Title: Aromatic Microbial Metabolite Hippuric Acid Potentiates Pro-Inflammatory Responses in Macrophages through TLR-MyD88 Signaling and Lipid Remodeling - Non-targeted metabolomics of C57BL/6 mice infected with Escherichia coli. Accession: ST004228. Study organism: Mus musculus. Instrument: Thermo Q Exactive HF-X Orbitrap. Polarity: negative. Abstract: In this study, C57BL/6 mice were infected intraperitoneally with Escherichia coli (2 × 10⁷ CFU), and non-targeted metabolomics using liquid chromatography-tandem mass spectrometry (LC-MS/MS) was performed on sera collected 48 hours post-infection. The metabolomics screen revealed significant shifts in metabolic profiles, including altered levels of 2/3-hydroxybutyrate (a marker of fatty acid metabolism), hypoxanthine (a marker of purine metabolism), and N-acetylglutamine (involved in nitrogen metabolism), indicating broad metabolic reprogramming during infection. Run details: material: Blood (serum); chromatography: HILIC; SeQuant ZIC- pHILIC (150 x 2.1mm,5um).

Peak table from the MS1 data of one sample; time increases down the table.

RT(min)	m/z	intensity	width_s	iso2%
15.74	436.8410	2.0e5	8	-
15.74	768.7969	1.9e5	6	-
15.74	272.8834	1.2e5	33	-
15.74	656.7697	1.2e5	5	-
15.74	658.8319	1.2e5	5	-
15.74	669.8222	1.0e5	6	-
15.74	256.9056	9.5e4	31	-
15.76	100.9856	4.1e6	5	-
15.76	144.9754	2.1e6	5	-
15.76	258.9132	1.5e6	3	-
15.76	94.9930	2.1e5	41	-
15.76	812.7612	1.4e5	5	-
15.76	494.8447	1.1e5	5	-
15.76	318.8812	1.0e5	6	-
15.78	416.8669	2.1e6	6	-
15.78	162.9601	2.1e6	5	-
15.78	438.8489	1.4e6	6	-
15.78	614.8135	8.6e5	6	-
15.78	636.7959	7.1e5	5	-
15.78	427.8580	5.6e5	5	-
15.78	680.7597	3.0e5	6	-
15.78	359.8722	2.7e5	6	-
15.78	702.7420	2.0e5	6	-
15.78	516.8265	1.4e5	5	-
15.78	317.8938	1.4e5	6	-
15.78	329.8729	1.1e5	3	-
15.80	460.8310	8.5e5	7	-
15.80	184.9679	4.9e5	5	-
15.80	392.8581	4.8e5	6	-
15.80	471.8220	3.1e5	5	-
15.80	478.8415	2.6e5	6	-
15.80	500.8236	2.5e5	7	-
15.80	544.8135	2.4e5	8	-
15.80	581.7865	2.2e5	5	-
15.80	328.8849	2.1e5	6	-
15.80	537.8228	1.8e5	5	-
15.80	339.8756	1.6e5	6	-
15.80	350.8667	1.6e5	5	-
15.80	606.7884	1.2e5	5	-
15.82	228.9319	3.3e6	5	-
15.82	335.8761	6.7e5	6	-
15.82	456.8312	4.5e5	6	-
15.82	478.8133	4.0e5	6	-
15.82	403.8490	3.8e5	6	-
15.82	291.8992	3.2e5	6	-
15.82	414.8402	3.1e5	6	-
15.82	566.7956	3.0e5	7	-
15.82	482.8131	2.6e5	6	-
15.82	535.7956	2.6e5	6	-
15.82	412.8545	2.2e5	5	-
15.82	377.8671	1.9e5	7	-
15.82	282.8940	1.8e5	9	-
15.82	672.7606	1.7e5	6	-
15.82	546.7869	1.3e5	5	-
15.82	423.8455	1.2e5	5	-
15.82	302.8901	1.2e5	6	-
15.84	166.9574	2.3e6	5	-
15.84	399.8492	1.1e6	7	-
15.84	346.8670	8.5e5	7	-
15.84	388.8584	7.4e5	7	-
15.84	419.8457	7.2e5	6	-
15.84	467.8221	4.7e5	6	-
15.84	531.7957	3.5e5	6	-
15.84	584.7783	3.4e5	6	-
15.84	366.8633	3.3e5	7	-
15.84	520.8045	3.1e5	5	-
15.84	172.9579	3.0e5	10	-
15.84	604.7741	2.7e5	6	-
15.84	441.8409	2.2e5	8	-
15.84	588.7779	1.7e5	5	-
15.84	498.8094	1.4e5	5	-
15.86	157.1234	5.5e6	5	-
15.86	116.9285	2.3e6	23	-
15.86	194.9058	2.1e6	110	-
15.86	452.8315	1.0e6	7	-
15.86	558.7962	9.4e5	8	-
15.86	505.8138	8.5e5	7	-
15.86	525.8101	7.5e5	7	-
15.86	472.8277	7.1e5	7	-
15.86	611.7787	5.3e5	7	-
15.86	631.7750	5.1e5	6	-
15.86	637.7602	3.0e5	5	-
15.86	600.7882	2.9e5	8	-
15.86	195.9058	2.8e5	113	-
15.86	551.7921	2.7e5	5	-
15.86	578.7926	2.3e5	7	-
15.86	657.7566	2.0e5	5	-
15.86	573.7876	1.9e5	5	-
15.86	759.7350	1.5e5	10	-
15.86	706.7521	1.4e5	7	-
15.86	589.7971	1.2e5	5	-
15.86	690.7414	1.0e5	5	-
15.86	362.8767	9.9e4	5	-
15.86	394.8662	9.7e4	5	-
15.88	143.1077	4.7e6	8	-
15.88	121.0295	4.4e6	8	-
15.88	129.0921	2.8e6	58	-
15.88	96.9883	2.0e6	3	-
15.88	479.8321	1.5e6	27	-
15.88	206.9499	8.7e5	5	-
15.88	664.7615	6.8e5	7	-
15.88	770.7260	3.6e5	6	-
15.88	117.9286	2.6e5	87	-
15.88	684.7581	2.2e5	8	-
15.88	876.6912	2.0e5	5	-
15.88	731.4145	1.6e5	9	-
15.88	447.3478	1.6e5	6	-
15.88	480.3340	1.5e5	8	-
15.88	692.2634	1.5e5	6	-
15.88	629.4400	1.4e5	5	-
15.88	743.7252	1.3e5	6	-
15.88	784.0567	9.6e4	6	-
15.89	115.0764	4.8e6	6	-
15.89	140.9781	3.6e6	5	-
15.89	585.7970	1.1e6	24	-
15.89	78.9591	9.6e5	5	-
15.89	638.7794	9.4e5	22	-
15.89	605.7935	7.8e5	26	-
15.89	691.7616	7.3e5	19	-
15.89	658.7759	6.0e5	15	-
15.89	711.7577	5.2e5	22	-
15.89	717.7435	3.0e5	7	-
15.89	817.7225	2.3e5	9	-
15.89	647.4404	2.1e5	9	-
15.89	790.7216	1.9e5	6	-
15.89	468.8413	1.8e5	11	-
15.89	737.7396	1.7e5	10	-
15.89	625.4491	1.5e5	7	-
15.89	735.4036	1.5e5	5	-
15.89	816.7037	1.1e5	5	-
15.91	101.0608	5.1e6	36	-
15.91	446.8462	1.6e6	25	-
15.91	700.7619	5.8e5	20	-
15.91	744.7442	4.9e5	25	-
15.91	532.8145	4.6e5	26	-
15.91	764.7403	4.1e5	21	-
15.91	736.0840	3.5e5	26	-
15.91	630.1188	3.1e5	11	-
15.91	612.1179	2.5e5	7	-
15.91	788.7261	2.1e5	5	-
15.91	256.9181	2.1e5	11	-
15.91	903.6908	1.6e5	5	-
15.91	823.7071	9.7e4	6	-
15.91	659.2771	9.6e4	7	-
15.93	87.0451	3.9e6	33	-
15.93	218.9207	3.9e6	7	-
15.93	73.0295	2.6e6	27	-
15.93	552.8110	6.7e5	26	-
15.93	665.4406	5.0e5	12	-
15.93	797.7268	3.5e5	25	-
15.93	784.7363	3.3e5	21	-
15.93	643.4496	3.2e5	22	-
15.93	678.7711	2.9e5	12	-
15.93	766.7355	2.7e5	7	-
15.93	806.7278	2.6e5	6	-
15.93	639.2809	2.1e5	8	-
15.93	850.7090	2.0e5	7	-
15.93	586.2986	1.8e5	16	-
15.95	86.9746	1.7e6	8	-
15.95	714.0933	3.0e5	19	-
15.95	842.0482	2.5e5	10	-
15.95	680.7708	2.1e5	10	-
15.95	890.7010	2.0e5	6	-
15.95	116.0716	1.4e5	17	-
15.95	149.0608	1.3e5	9	-
15.97	749.4144	4.2e5	13	-
15.97	183.1026	9.6e4	19	-
15.99	80.0118	4.7e6	8	-
15.99	701.4302	1.4e5	10	-
15.99	408.8675	9.3e4	10	-
16.01	143.1077	5.1e6	22	-
16.01	219.1755	4.6e6	40	-
16.01	897.7050	4.9e5	12	-
16.01	686.2779	4.1e5	17	-
16.01	855.3798	2.7e5	12	-
16.01	772.7470	2.5e5	17	-
16.01	895.3694	2.4e5	10	-
16.01	162.9708	2.1e5	19	-
16.01	877.3702	2.1e5	8	-
16.01	745.2458	2.0e5	12	-
16.01	222.9152	1.8e5	12	-
16.03	236.9313	2.4e6	29	-
16.03	754.0840	7.1e5	17	-
16.03	122.9647	4.5e5	20	-
16.03	860.0487	3.9e5	17	-
16.03	771.4052	3.7e5	17	-
16.03	696.7712	3.4e5	12	-
16.03	166.9614	2.9e5	7	-
16.03	188.9317	2.4e5	18	-
16.03	274.9262	1.8e5	17	-
16.03	338.8981	1.7e5	19	-
16.03	454.3521	1.4e5	8	-
16.03	163.9941	1.0e5	8	-
16.04	218.9206	3.7e6	10	-
16.04	340.8816	1.7e6	26	-
16.04	204.9706	1.0e6	18	-
16.04	191.9503	5.5e5	15	-
16.04	789.4055	5.4e5	15	-
16.04	767.4151	5.0e5	15	-
16.04	648.1195	4.5e5	18	-
16.04	838.0583	3.9e5	16	-
16.04	580.8138	3.3e5	19	-
16.04	82.9744	2.6e5	15	-
16.04	739.7608	2.3e5	11	-
16.04	169.9683	2.2e5	11	-
16.04	341.3831	2.2e5	7	-
16.04	626.1289	1.6e5	6	-
16.04	87.0087	1.5e5	12	-
16.06	718.7627	2.9e6	17	-
16.06	162.9641	1.1e6	17	-
16.06	167.9607	1.0e6	19	-
16.06	228.9247	9.9e5	11	-
16.06	771.7448	9.4e5	22	-
16.06	78.9590	8.3e5	13	-
16.06	302.9031	7.6e5	21	-
16.06	310.9352	6.1e5	16	-
16.06	442.8651	5.9e5	15	-
16.06	802.7369	5.9e5	9	-
16.06	633.2956	4.6e5	11	-
16.06	162.9768	4.5e5	12	-
16.06	303.9091	4.0e5	10	-
16.06	468.8556	3.9e5	12	-
16.06	825.7301	3.4e5	16	-
16.06	228.9206	2.5e5	17	-
16.06	188.9602	2.4e5	15	-
16.06	661.4501	2.2e5	16	-
16.06	91.9717	2.1e5	13	-
16.06	707.7711	2.1e5	12	-
16.06	803.0705	1.7e5	13	-
16.06	374.8699	1.6e5	8	-
16.06	221.1184	1.6e5	60	-
16.06	180.9581	1.6e5	11	-
16.08	364.8775	3.3e6	20	-
16.08	632.7938	2.3e6	18	-
16.08	685.7763	2.0e6	20	-
16.08	401.3699	1.7e6	15	-
16.08	162.9561	1.3e6	15	-
16.08	526.8291	1.2e6	16	-
16.08	521.8235	1.0e6	25	-
16.08	295.4053	9.9e5	13	-
16.08	228.9377	9.3e5	11	-
16.08	732.0938	8.1e5	16	-
16.08	287.8995	7.4e5	18	-
16.08	162.9655	6.3e5	9	-
16.08	294.8935	5.6e5	10	-
16.08	400.8522	5.2e5	9	-
16.08	228.9406	5.0e5	4	-
16.08	334.8836	4.8e5	10	-
16.08	182.9887	3.8e5	19	-
16.08	908.7061	3.6e5	16	-
16.08	683.7750	3.4e5	15	-
16.08	162.9536	3.4e5	16	-
16.08	309.8946	3.0e5	20	-
16.08	231.9427	2.7e5	17	-
16.08	404.8699	2.6e5	19	-
16.08	230.9475	2.4e5	13	-
16.08	294.9171	2.2e5	7	-
16.08	732.4271	2.1e5	15	-
16.08	91.9724	2.1e5	12	-
16.08	68.0906	1.9e5	9	-
16.08	527.3308	1.8e5	8	-
16.08	81.0151	1.7e5	12	-
16.08	197.9421	1.7e5	31	-
16.08	294.9446	1.4e5	8	-
16.08	334.9454	1.4e5	8	-
16.10	298.9057	1.8e6	22	-
16.10	124.0015	1.6e6	24	-
16.10	536.8141	1.4e6	19	-
16.10	378.8862	1.3e6	16	-
16.10	246.9425	8.4e5	17	-
16.10	83.7258	5.8e5	15	-
16.10	613.2993	5.3e5	19	-
16.10	877.7091	4.8e5	21	-
16.10	580.3134	4.1e5	21	-
16.10	168.9730	3.4e5	12	-
16.10	128.9805	3.0e5	13	-
16.10	100.0016	2.7e5	13	-
16.10	110.2164	2.1e5	16	-
16.10	462.8688	2.1e5	16	-
16.10	180.9264	1.6e5	16	-
16.10	256.9123	1.6e5	11	-
16.10	82.9732	1.4e5	15	-
16.10	382.8731	1.3e5	19	-
16.12	546.8255	4.7e6	15	4
16.12	559.8150	3.2e6	16	-
16.12	484.8508	3.0e6	13	-
16.12	145.9835	2.9e6	20	-
16.12	579.8116	2.9e6	18	-
16.12	202.9527	2.7e6	17	-
16.12	314.9001	2.5e6	12	-
16.12	348.3877	2.5e6	12	-
16.12	453.8505	2.3e6	15	-
16.12	426.8497	2.1e6	26	-
16.12	470.8421	1.9e6	17	-
16.12	738.7589	1.4e6	21	-
16.12	320.8860	1.3e6	18	-
16.12	256.9269	1.2e6	16	-
16.12	930.6920	1.1e6	16	-
16.12	83.7250	6.8e5	16	-
16.12	654.7893	6.7e5	20	-
16.12	73.7268	6.3e5	16	-
16.12	100.2181	6.3e5	15	-
16.12	499.8285	6.2e5	22	-
16.12	164.9781	6.2e5	17	-
16.12	420.8645	6.0e5	11	-
16.12	560.3167	5.5e5	16	-
16.12	100.2192	5.4e5	15	-
16.12	73.7275	5.3e5	16	-
16.12	124.9717	5.2e5	20	-
16.12	342.8955	4.9e5	22	-
16.12	642.7787	4.9e5	18	-
16.12	416.8994	4.8e5	12	-
16.12	427.3515	4.1e5	12	-
16.12	67.2319	4.0e5	16	-
16.12	389.8776	3.9e5	15	-
16.12	363.8866	3.5e5	17	-
16.12	844.7232	3.4e5	21	-
16.12	315.4017	3.3e5	7	-
16.12	482.8715	3.2e5	17	-
16.12	739.2609	3.1e5	12	-
16.12	950.6883	3.0e5	15	-
16.12	374.3693	2.5e5	20	-
16.12	355.9017	2.2e5	8	-
16.12	68.0901	2.0e5	13	-
16.12	362.8769	2.0e5	15	-
16.12	754.4177	1.9e5	13	-
16.12	508.8477	1.8e5	10	-
16.12	124.9831	1.5e5	18	-
16.12	290.9326	1.2e5	12	-
16.14	824.7274	3.2e6	16	-
16.14	665.7803	2.6e6	20	-
16.14	324.8850	2.4e6	22	-
16.14	430.8494	2.3e6	20	-
16.14	356.9042	1.9e6	17	-
16.14	368.3839	1.7e6	13	-
16.14	190.9550	1.6e6	18	-
16.14	250.9399	1.1e6	17	-
16.14	362.8914	8.8e5	15	-
16.14	296.9193	8.8e5	17	-
16.14	683.4408	8.4e5	18	-
16.14	270.9426	8.1e5	16	-
16.14	791.7409	8.1e5	18	-
16.14	376.9070	7.9e5	13	-
16.14	84.9907	7.5e5	24	-
16.14	402.8835	6.9e5	13	-
16.14	652.7905	5.6e5	11	-
16.14	102.9898	5.5e5	26	-
16.14	666.2819	4.9e5	16	-
16.14	297.9146	4.2e5	15	-
16.14	590.8153	4.0e5	15	-
16.14	234.9174	3.5e5	9	-
16.14	627.7882	3.4e5	17	-
16.14	758.7546	3.4e5	11	-
16.14	67.2325	3.3e5	15	-
16.14	454.3523	2.9e5	3	-
16.14	100.9938	2.4e5	16	-
16.14	138.9988	2.3e5	19	-
16.14	75.0451	1.8e5	28	-
16.14	264.9262	1.3e5	21	-
16.14	242.9451	1.1e5	9	-
16.14	188.9243	1.1e5	15	-
16.16	373.8676	2.3e6	19	-
16.16	150.9624	8.2e5	19	-
16.16	122.9643	4.5e5	9	-
16.16	85.9860	4.5e5	24	-
16.16	99.0064	3.5e5	22	-
16.16	257.9222	3.5e5	16	-
16.16	280.8951	3.4e5	19	-
16.16	186.9722	3.3e5	15	-
16.16	228.9430	2.4e5	11	-
16.16	122.9784	2.3e5	16	-
16.16	208.9542	1.9e5	17	-
16.16	110.2174	1.9e5	15	-
16.17	258.9132	5.8e6	26	-
16.17	218.9207	3.9e6	12	-
16.17	393.8639	2.6e6	27	-
16.17	168.9616	6.0e5	20	-
16.17	185.9714	4.7e5	18	-
16.17	386.8596	4.3e5	19	-
16.17	166.9617	3.3e5	15	-
16.17	719.2639	3.3e5	24	-
16.17	873.3796	3.2e5	20	-
16.17	162.9665	3.0e5	17	-
16.17	686.7781	2.8e5	19	-
16.17	719.0958	2.6e5	10	-
16.17	162.9778	2.6e5	13	-
16.17	151.9577	2.4e5	20	-
16.17	144.9612	1.2e5	12	-
16.19	138.0196	5.3e6	19	-
16.19	280.9211	1.1e6	27	-
16.19	167.9914	2.6e5	19	-
16.19	134.9731	2.2e5	20	-
16.21	121.0295	4.5e6	13	-
16.21	630.1188	4.0e5	8	-
16.21	166.9533	2.6e5	15	-
16.21	399.8491	2.2e5	16	-
16.21	198.9429	2.0e5	33	-
16.21	228.9049	1.7e5	7	-
16.21	188.9612	1.2e5	7	-
16.21	386.8857	1.1e5	8	-
